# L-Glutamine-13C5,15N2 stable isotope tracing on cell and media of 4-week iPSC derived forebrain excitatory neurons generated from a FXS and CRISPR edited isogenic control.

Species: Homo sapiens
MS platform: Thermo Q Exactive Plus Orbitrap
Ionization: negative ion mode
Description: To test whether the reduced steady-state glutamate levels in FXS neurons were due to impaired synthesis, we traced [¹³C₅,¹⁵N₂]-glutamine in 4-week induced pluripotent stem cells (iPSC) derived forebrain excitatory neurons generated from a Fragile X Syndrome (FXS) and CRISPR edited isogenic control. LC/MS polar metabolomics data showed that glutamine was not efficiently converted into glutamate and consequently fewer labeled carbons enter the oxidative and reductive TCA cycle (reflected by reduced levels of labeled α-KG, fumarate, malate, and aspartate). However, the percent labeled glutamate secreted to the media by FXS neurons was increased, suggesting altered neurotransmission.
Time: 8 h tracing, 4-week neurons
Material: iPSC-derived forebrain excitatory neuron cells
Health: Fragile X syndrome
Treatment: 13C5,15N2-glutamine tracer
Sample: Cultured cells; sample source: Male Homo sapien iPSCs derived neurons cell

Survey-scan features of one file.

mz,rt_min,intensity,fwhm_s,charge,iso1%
174.954,6.44,1.4e5,24,-,-
116.111,6.44,1.1e5,10,-,-
76.987,6.44,9.0e4,21,-,-
194.939,6.44,8.7e4,23,-,-
72.992,6.44,7.1e4,16,-,-
165.066,6.44,6.6e4,9,-,-
221.060,6.44,6.4e4,11,-,-
116.067,6.46,1.7e5,10,-,-
286.054,6.46,7.1e4,9,-,-
116.059,6.46,6.0e4,6,-,-
148.043,6.46,5.9e4,6,-,-
96.976,6.48,2.5e5,107,-,-
74.992,6.48,1.1e5,19,-,-
213.186,6.48,8.4e4,78,-,-
122.966,6.48,7.1e4,9,-,-
497.173,6.49,3.3e5,6,-,-
117.019,6.51,1.8e5,6,-,-
164.115,6.51,7.2e4,37,-,-
135.011,6.51,7.1e4,29,-,-
94.982,6.51,5.8e4,6,-,-
174.041,6.51,5.5e4,7,-,-
328.046,6.53,3.1e5,3,1,15
573.116,6.53,1.5e5,15,1,27
192.077,6.53,6.7e4,14,-,-
140.034,6.53,5.9e4,9,-,-
291.156,6.56,2.8e5,12,-,-
170.071,6.56,5.9e4,6,-,-
185.118,6.56,5.7e4,16,-,-
274.070,6.58,1.4e5,10,-,-
192.087,6.58,1.3e5,17,-,-
106.044,6.58,6.8e4,7,-,-
234.099,6.58,6.5e4,9,-,-
102.018,6.58,6.4e4,13,-,-
119.034,6.58,6.4e4,10,-,-
109.003,6.58,6.2e4,6,-,-
126.019,6.58,6.1e4,7,-,-
168.077,6.58,6.1e4,9,-,-
139.061,6.58,5.6e4,7,-,-
214.109,6.58,5.6e4,6,-,-
106.048,6.60,7.1e4,9,-,-
